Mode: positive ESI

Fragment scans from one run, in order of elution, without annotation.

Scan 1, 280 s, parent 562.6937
89.057 836 | 101.059 392 | 125.097 510 | 133.083 807 | 177.112 843 | 227.132 510 | 323.183 414 | 544.294 422 | 559.328 999 | 560.325 407

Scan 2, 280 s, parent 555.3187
119.088 52 | 125.092 44 | 131.086 47 | 133.086 48 | 141.075 51 | 231.117 50 | 381.223 71 | 395.203 155 | 553.262 91 | 555.313 999

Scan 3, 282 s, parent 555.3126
133.083 99 | 177.110 187 | 307.155 88 | 409.218 97 | 535.322 165 | 537.349 97 | 552.317 156 | 553.266 193 | 553.341 109 | 555.317 999

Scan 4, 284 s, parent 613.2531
199.024 257 | 213.115 215 | 227.126 342 | 425.150 250 | 539.280 296 | 609.284 264 | 610.292 999 | 611.299 579 | 611.336 592 | 613.249 674

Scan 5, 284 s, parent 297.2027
93.068 577 | 95.086 746 | 121.099 647 | 145.102 999 | 163.144 422 | 176.145 450 | 199.171 520 | 234.866 506 | 251.121 647 | 261.046 506

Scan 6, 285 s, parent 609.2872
133.083 81 | 177.115 54 | 227.130 57 | 421.190 70 | 423.206 65 | 606.325 65 | 606.383 73 | 607.337 212 | 607.388 44 | 609.287 999

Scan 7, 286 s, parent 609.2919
115.073 171 | 133.082 256 | 222.107 133 | 246.141 119 | 423.198 146 | 435.254 183 | 607.306 348 | 607.337 233 | 607.387 160 | 609.294 999

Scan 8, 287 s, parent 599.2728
115.073 190 | 170.116 166 | 231.054 236 | 411.168 402 | 425.184 228 | 596.274 255 | 596.336 345 | 597.290 315 | 597.331 231 | 599.273 999

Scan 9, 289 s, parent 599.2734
89.056 239 | 117.088 172 | 133.083 356 | 171.140 177 | 173.118 182 | 177.114 361 | 457.170 172 | 596.314 999 | 597.289 619 | 599.279 466

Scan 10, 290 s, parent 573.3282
89.062 323 | 123.078 484 | 125.097 624 | 227.127 999 | 369.222 545 | 385.221 597 | 387.236 311 | 413.218 566 | 414.218 286 | 555.315 987

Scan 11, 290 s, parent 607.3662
89.056 130 | 133.087 99 | 407.206 123 | 435.245 104 | 604.024 128 | 604.363 151 | 604.688 194 | 605.351 287 | 605.390 167 | 607.371 999

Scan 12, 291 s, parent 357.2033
186.089 62 | 197.045 44 | 227.061 73 | 245.067 47 | 280.151 49 | 299.211 47 | 338.199 47 | 339.219 52 | 355.212 55 | 357.206 999

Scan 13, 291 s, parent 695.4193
89.058 135 | 133.084 125 | 177.115 56 | 184.070 77 | 417.244 54 | 692.077 67 | 692.361 76 | 693.357 104 | 693.411 183 | 695.420 999

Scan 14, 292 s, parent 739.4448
89.057 72 | 133.084 92 | 410.185 68 | 415.235 72 | 707.404 77 | 736.396 79 | 736.437 109 | 737.376 69 | 737.433 64 | 739.448 999

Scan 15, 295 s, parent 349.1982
137.094 100 | 149.084 103 | 182.049 89 | 211.093 184 | 233.120 95 | 329.194 129 | 331.187 155 | 339.170 95 | 347.220 184 | 349.197 999

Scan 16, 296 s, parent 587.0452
89.057 566 | 125.094 449 | 133.082 381 | 171.100 394 | 227.126 999 | 383.205 550 | 397.227 364 | 415.233 400 | 571.310 475 | 585.321 381

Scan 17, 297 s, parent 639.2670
89.054 217 | 103.075 178 | 133.083 232 | 173.117 160 | 184.065 181 | 191.128 157 | 227.128 287 | 637.321 999 | 637.375 540 | 639.270 456

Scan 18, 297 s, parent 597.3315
133.085 69 | 171.102 94 | 227.133 163 | 409.216 145 | 437.207 81 | 583.309 66 | 594.301 83 | 594.359 138 | 595.344 398 | 597.323 999

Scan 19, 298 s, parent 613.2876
133.083 211 | 173.113 128 | 209.047 159 | 227.061 163 | 227.125 239 | 245.067 166 | 425.185 310 | 453.175 149 | 611.313 457 | 613.284 999

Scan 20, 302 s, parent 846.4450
119.084 202 | 135.079 101 | 281.137 83 | 415.209 380 | 416.219 110 | 431.238 65 | 432.234 145 | 437.192 999 | 438.197 102 | 844.485 48

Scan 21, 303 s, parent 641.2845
89.057 128 | 209.047 107 | 227.059 469 | 227.127 314 | 245.069 259 | 263.078 190 | 453.180 668 | 454.183 165 | 471.186 112 | 641.283 999

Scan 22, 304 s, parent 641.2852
209.047 236 | 227.058 253 | 227.127 364 | 245.068 333 | 263.078 89 | 453.176 564 | 454.180 85 | 471.193 119 | 639.336 176 | 641.283 999

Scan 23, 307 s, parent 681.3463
80.051 127 | 89.056 181 | 268.160 125 | 309.192 123 | 678.330 114 | 678.412 136 | 679.344 205 | 679.401 224 | 679.458 887 | 681.344 999

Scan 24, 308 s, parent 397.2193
95.042 56 | 105.077 72 | 199.105 81 | 213.126 56 | 226.146 68 | 258.117 54 | 269.988 60 | 295.180 54 | 395.357 112 | 397.220 999

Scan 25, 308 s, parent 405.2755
137.098 75 | 161.052 73 | 161.133 104 | 166.066 73 | 199.162 85 | 215.058 82 | 241.074 70 | 389.258 97 | 403.282 240 | 405.274 999

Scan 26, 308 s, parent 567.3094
133.083 140 | 175.114 122 | 379.207 203 | 407.207 156 | 551.322 158 | 564.354 190 | 565.274 235 | 565.337 130 | 565.368 190 | 567.313 999

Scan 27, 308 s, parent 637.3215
133.082 863 | 166.089 663 | 173.116 572 | 177.112 763 | 209.077 699 | 634.416 690 | 635.307 772 | 635.342 899 | 635.377 944 | 635.443 999

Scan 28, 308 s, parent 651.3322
95.081 275 | 124.077 286 | 133.086 483 | 168.109 342 | 184.080 331 | 335.218 281 | 337.231 275 | 647.379 264 | 647.721 314 | 649.326 999

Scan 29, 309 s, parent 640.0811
89.057 196 | 133.083 250 | 153.103 145 | 178.123 125 | 213.134 162 | 420.225 125 | 437.212 145 | 637.316 999 | 637.420 205 | 638.336 228

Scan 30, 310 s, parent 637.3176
89.055 143 | 177.109 154 | 191.128 159 | 221.135 156 | 449.218 194 | 634.359 189 | 635.305 175 | 635.373 493 | 635.430 471 | 637.321 999

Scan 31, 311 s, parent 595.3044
89.056 196 | 133.083 245 | 173.090 180 | 407.208 196 | 437.217 159 | 592.314 289 | 593.293 261 | 593.329 366 | 593.364 184 | 595.309 999

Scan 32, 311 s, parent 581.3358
89.057 673 | 101.056 296 | 153.098 261 | 177.117 306 | 197.134 281 | 227.124 256 | 400.296 271 | 578.345 593 | 579.283 507 | 579.337 999

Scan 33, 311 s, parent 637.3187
89.057 302 | 133.084 323 | 193.120 284 | 227.126 430 | 634.323 215 | 635.310 437 | 635.339 371 | 635.379 357 | 635.440 416 | 637.327 999

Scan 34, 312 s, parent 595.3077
89.058 147 | 133.085 70 | 227.127 92 | 233.165 62 | 437.217 77 | 578.346 61 | 592.319 78 | 593.332 230 | 593.363 205 | 595.308 999

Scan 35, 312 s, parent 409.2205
120.088 80 | 137.091 85 | 198.038 70 | 205.131 70 | 211.061 88 | 257.047 80 | 257.199 88 | 380.183 77 | 407.286 463 | 409.223 999

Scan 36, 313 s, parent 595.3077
89.058 85 | 113.049 49 | 133.084 125 | 177.108 74 | 227.133 48 | 407.202 153 | 592.402 53 | 593.331 168 | 593.357 123 | 595.311 999

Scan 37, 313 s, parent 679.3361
87.040 261 | 115.072 191 | 133.087 148 | 160.112 165 | 168.114 156 | 184.071 321 | 676.439 177 | 677.310 159 | 677.400 481 | 679.331 999

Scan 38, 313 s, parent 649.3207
89.057 62 | 133.081 93 | 177.115 62 | 191.106 66 | 363.212 59 | 461.213 69 | 646.383 81 | 647.374 213 | 647.427 92 | 649.319 999

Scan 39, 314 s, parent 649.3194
133.085 87 | 146.090 67 | 173.117 55 | 177.110 92 | 227.125 121 | 461.215 73 | 647.374 123 | 647.405 159 | 647.740 92 | 649.321 999

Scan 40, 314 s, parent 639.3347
89.056 99 | 115.074 66 | 147.116 74 | 211.093 59 | 451.234 182 | 636.385 131 | 637.314 91 | 637.364 144 | 637.401 143 | 639.337 999

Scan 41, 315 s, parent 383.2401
166.122 113 | 201.032 98 | 235.207 170 | 247.112 113 | 248.129 101 | 349.205 122 | 365.199 116 | 381.240 86 | 381.265 107 | 383.237 999

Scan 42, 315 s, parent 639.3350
89.057 180 | 146.090 87 | 168.110 112 | 217.127 84 | 227.125 109 | 451.234 143 | 637.357 155 | 637.409 255 | 637.716 101 | 639.337 999

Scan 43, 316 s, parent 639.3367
184.070 135 | 193.120 149 | 212.130 149 | 331.190 131 | 437.210 140 | 623.414 173 | 637.323 184 | 637.364 211 | 637.433 149 | 639.335 999

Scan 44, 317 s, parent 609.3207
133.084 181 | 154.086 268 | 188.107 147 | 371.237 137 | 408.307 164 | 426.322 313 | 606.425 209 | 607.312 437 | 607.383 137 | 609.328 999

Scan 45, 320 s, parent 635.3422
133.086 84 | 173.133 60 | 249.112 56 | 317.206 80 | 319.225 185 | 447.232 107 | 475.230 62 | 539.310 54 | 633.384 122 | 635.340 999

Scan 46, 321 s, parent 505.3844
133.088 56 | 139.110 58 | 197.081 67 | 225.096 343 | 226.103 102 | 350.318 862 | 351.322 204 | 503.262 83 | 503.340 171 | 505.383 999

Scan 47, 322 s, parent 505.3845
147.124 64 | 165.085 51 | 225.096 249 | 227.064 50 | 350.315 999 | 351.316 213 | 485.318 56 | 503.294 138 | 503.339 150 | 505.383 639

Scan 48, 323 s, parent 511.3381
89.060 65 | 137.095 37 | 149.092 49 | 257.151 43 | 344.193 45 | 479.322 47 | 508.414 41 | 509.304 61 | 509.342 61 | 511.341 999

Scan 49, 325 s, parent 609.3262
211.095 59 | 227.135 58 | 246.146 55 | 415.225 72 | 421.220 129 | 437.216 85 | 593.320 57 | 607.338 142 | 607.403 78 | 609.325 999

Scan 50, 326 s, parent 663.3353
133.086 118 | 175.076 105 | 184.074 208 | 457.278 122 | 475.269 112 | 643.369 84 | 660.370 156 | 661.338 176 | 661.385 189 | 663.339 999

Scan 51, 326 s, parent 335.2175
96.087 74 | 97.096 134 | 151.067 79 | 169.087 89 | 231.171 74 | 266.134 74 | 315.189 134 | 333.153 82 | 333.201 675 | 335.222 999

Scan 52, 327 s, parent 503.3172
149.096 54 | 153.102 56 | 181.072 94 | 225.096 288 | 350.315 753 | 351.325 128 | 453.327 61 | 501.284 138 | 501.338 110 | 503.317 999

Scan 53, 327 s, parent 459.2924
113.065 73 | 183.081 93 | 188.085 80 | 216.112 76 | 259.173 93 | 319.150 107 | 354.150 95 | 457.175 112 | 457.295 192 | 459.290 999

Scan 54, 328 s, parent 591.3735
165.089 61 | 229.143 74 | 313.155 56 | 401.227 165 | 410.321 93 | 447.272 64 | 453.225 61 | 589.330 180 | 589.386 179 | 591.371 999

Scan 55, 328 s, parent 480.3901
123.081 90 | 199.170 265 | 200.102 159 | 240.273 146 | 281.292 89 | 350.315 691 | 351.318 265 | 405.155 102 | 478.402 152 | 480.392 999

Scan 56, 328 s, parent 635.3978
199.164 71 | 209.074 72 | 249.108 71 | 293.171 78 | 321.200 74 | 632.362 109 | 633.321 175 | 633.351 234 | 633.398 148 | 635.400 999

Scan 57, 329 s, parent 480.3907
83.083 72 | 199.173 126 | 200.104 131 | 281.293 117 | 350.313 461 | 351.324 97 | 477.302 129 | 478.279 94 | 478.403 194 | 480.389 999

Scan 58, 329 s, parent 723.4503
125.091 197 | 133.088 158 | 135.083 125 | 173.113 116 | 279.185 125 | 333.202 139 | 720.368 179 | 721.387 365 | 721.469 137 | 723.446 999

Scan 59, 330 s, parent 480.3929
199.168 101 | 200.102 193 | 276.154 57 | 281.294 169 | 350.316 522 | 351.318 231 | 477.291 78 | 478.282 80 | 478.405 134 | 480.391 999

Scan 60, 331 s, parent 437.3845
127.098 24 | 139.085 23 | 155.077 36 | 157.096 283 | 200.137 54 | 419.331 25 | 435.265 73 | 435.316 165 | 435.368 204 | 437.385 999

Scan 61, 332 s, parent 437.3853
99.077 24 | 139.083 26 | 157.096 240 | 200.137 20 | 259.086 18 | 435.240 24 | 435.269 72 | 435.315 155 | 435.374 95 | 437.383 999

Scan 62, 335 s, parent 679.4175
166.089 35 | 184.074 51 | 221.138 33 | 453.228 31 | 491.311 138 | 492.324 34 | 676.400 29 | 676.441 43 | 677.365 99 | 679.418 999

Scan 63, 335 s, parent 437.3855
157.096 249 | 158.109 31 | 200.142 29 | 221.113 26 | 282.277 30 | 325.322 36 | 434.284 30 | 435.318 135 | 435.370 155 | 437.383 999

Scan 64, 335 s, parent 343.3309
149.088 52 | 151.104 56 | 282.279 999 | 283.285 178 | 306.256 46 | 324.211 52 | 325.275 46 | 326.308 99 | 341.210 173 | 343.332 576

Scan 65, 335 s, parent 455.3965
147.121 82 | 157.095 148 | 174.124 161 | 225.131 121 | 282.278 806 | 283.280 200 | 383.831 106 | 394.337 84 | 453.315 124 | 455.393 999

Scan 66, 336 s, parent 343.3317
282.279 999 | 283.284 172 | 326.306 165 | 341.206 145 | 343.333 853

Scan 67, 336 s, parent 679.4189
109.097 66 | 184.072 64 | 491.317 117 | 559.783 62 | 640.427 72 | 643.399 59 | 676.415 184 | 677.370 420 | 677.430 124 | 679.419 999

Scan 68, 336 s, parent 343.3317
282.279 922 | 283.281 203 | 323.199 46 | 326.304 186 | 343.332 999

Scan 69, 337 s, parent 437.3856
139.084 76 | 157.097 189 | 192.070 26 | 325.316 106 | 401.737 24 | 419.282 40 | 435.237 26 | 435.314 52 | 435.372 94 | 437.385 999

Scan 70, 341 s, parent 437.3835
114.053 29 | 139.084 83 | 157.096 267 | 205.154 20 | 325.318 130 | 326.303 27 | 394.341 31 | 435.325 46 | 435.368 37 | 437.384 999

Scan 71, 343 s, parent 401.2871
197.049 26 | 279.266 26 | 282.242 33 | 282.279 593 | 283.258 30 | 283.283 128 | 329.179 37 | 371.669 28 | 399.301 35 | 401.288 999

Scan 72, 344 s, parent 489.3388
95.086 45 | 258.996 73 | 278.014 47 | 365.146 107 | 383.156 157 | 401.168 254 | 419.182 129 | 487.268 40 | 487.333 79 | 489.340 999

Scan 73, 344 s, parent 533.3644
213.111 108 | 343.204 39 | 345.223 32 | 383.199 107 | 401.225 36 | 530.312 50 | 531.237 55 | 531.316 44 | 531.372 126 | 533.367 999

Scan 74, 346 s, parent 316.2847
88.073 251 | 106.084 999 | 107.086 51 | 255.232 193 | 256.236 70 | 316.285 909

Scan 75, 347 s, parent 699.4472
184.072 95 | 325.319 101 | 371.163 205 | 372.165 132 | 509.234 88 | 679.464 90 | 696.438 230 | 697.413 195 | 697.442 205 | 699.444 999

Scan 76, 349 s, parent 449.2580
95.086 161 | 135.052 171 | 151.077 112 | 212.863 115 | 307.216 133 | 383.157 444 | 401.165 611 | 419.177 177 | 447.273 155 | 449.260 999

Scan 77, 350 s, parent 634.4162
142.085 208 | 154.085 473 | 172.096 142 | 436.345 101 | 454.355 999 | 455.359 331 | 472.365 187 | 473.366 64 | 616.397 103 | 631.379 62

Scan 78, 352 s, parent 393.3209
137.058 23 | 138.106 26 | 140.125 23 | 165.079 29 | 209.104 54 | 233.052 23 | 282.283 44 | 349.299 108 | 391.217 25 | 393.321 999

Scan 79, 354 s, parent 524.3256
89.057 59 | 95.083 92 | 133.085 67 | 177.111 61 | 307.260 386 | 308.266 117 | 309.274 55 | 521.321 102 | 521.819 95 | 524.324 999

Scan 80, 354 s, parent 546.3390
125.094 80 | 227.128 110 | 307.265 293 | 308.264 109 | 357.230 118 | 397.222 78 | 526.340 85 | 527.321 136 | 543.327 203 | 546.338 999

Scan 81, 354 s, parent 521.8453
89.058 180 | 95.083 184 | 104.104 186 | 133.083 139 | 184.073 758 | 221.141 135 | 307.262 581 | 308.262 237 | 519.308 108 | 520.342 999

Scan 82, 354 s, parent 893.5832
307.263 31 | 308.266 10 | 325.318 9 | 326.323 8 | 595.329 8 | 779.476 16 | 889.636 18 | 890.626 12 | 891.514 8 | 893.584 999

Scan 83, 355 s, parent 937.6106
89.057 11 | 307.264 21 | 308.262 13 | 326.320 13 | 823.512 13 | 933.557 12 | 933.664 19 | 934.657 16 | 935.521 10 | 937.609 999

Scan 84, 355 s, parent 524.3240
97.100 95 | 133.084 128 | 143.111 84 | 156.074 105 | 184.073 125 | 241.139 84 | 307.263 300 | 487.360 82 | 521.327 314 | 524.326 999

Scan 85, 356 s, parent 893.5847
227.120 14 | 308.271 15 | 325.318 38 | 667.349 13 | 779.479 17 | 889.632 21 | 890.618 20 | 891.518 16 | 891.570 20 | 893.584 999

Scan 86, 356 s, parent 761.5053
89.057 14 | 173.131 15 | 307.263 22 | 308.270 18 | 325.320 30 | 398.196 18 | 463.250 25 | 647.399 22 | 758.491 21 | 761.504 999

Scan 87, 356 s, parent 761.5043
227.129 21 | 325.321 52 | 463.250 21 | 537.344 19 | 740.452 23 | 757.555 20 | 758.495 20 | 759.468 27 | 759.550 23 | 761.504 999

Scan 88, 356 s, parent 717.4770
177.112 41 | 188.106 38 | 319.190 36 | 351.183 51 | 419.227 51 | 714.526 36 | 715.100 37 | 715.366 44 | 715.419 38 | 717.478 999

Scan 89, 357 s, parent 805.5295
133.085 38 | 177.108 52 | 184.074 42 | 308.263 36 | 325.318 121 | 393.320 67 | 507.276 56 | 509.335 39 | 803.443 49 | 805.531 999

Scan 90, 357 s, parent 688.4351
89.057 119 | 177.113 82 | 199.125 97 | 221.133 70 | 265.165 97 | 677.438 95 | 685.420 99 | 685.948 477 | 686.454 268 | 688.430 999

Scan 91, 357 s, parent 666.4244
103.071 49 | 177.114 88 | 221.141 51 | 552.665 44 | 655.921 50 | 663.396 66 | 663.445 58 | 663.937 237 | 664.435 194 | 666.416 999

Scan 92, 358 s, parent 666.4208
89.057 105 | 133.084 195 | 155.098 84 | 177.111 166 | 243.148 90 | 655.923 59 | 663.406 101 | 663.938 219 | 664.431 118 | 666.415 999

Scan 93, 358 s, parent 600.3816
89.056 58 | 117.089 51 | 133.084 159 | 155.097 53 | 177.110 199 | 589.884 84 | 597.380 86 | 597.894 117 | 598.396 97 | 600.378 999

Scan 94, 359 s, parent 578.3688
89.058 182 | 133.084 104 | 177.112 107 | 221.139 78 | 243.151 53 | 567.375 50 | 575.359 74 | 575.869 50 | 576.385 83 | 578.363 999

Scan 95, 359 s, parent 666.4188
89.058 83 | 177.110 91 | 184.071 69 | 655.935 82 | 663.388 83 | 663.407 107 | 663.945 169 | 664.381 71 | 664.444 146 | 666.417 999

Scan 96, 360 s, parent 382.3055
127.049 483 | 144.074 999 | 253.219 48 | 341.203 180 | 359.225 118 | 365.285 42 | 382.308 634

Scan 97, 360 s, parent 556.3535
89.056 128 | 99.113 50 | 133.084 110 | 177.112 93 | 199.122 53 | 221.137 68 | 553.341 84 | 553.880 101 | 554.372 87 | 556.351 999

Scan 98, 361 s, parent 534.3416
89.057 146 | 133.086 147 | 177.113 182 | 221.139 61 | 378.353 122 | 523.348 75 | 531.355 59 | 531.827 70 | 531.855 83 | 534.337 999

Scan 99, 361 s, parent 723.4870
133.084 24 | 184.074 25 | 227.199 28 | 385.174 37 | 541.316 23 | 679.400 26 | 720.528 24 | 721.399 37 | 721.452 74 | 723.486 999

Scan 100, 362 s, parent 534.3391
89.057 96 | 133.082 109 | 177.111 111 | 221.137 83 | 228.206 70 | 378.347 99 | 531.334 61 | 531.825 61 | 532.362 96 | 534.338 999
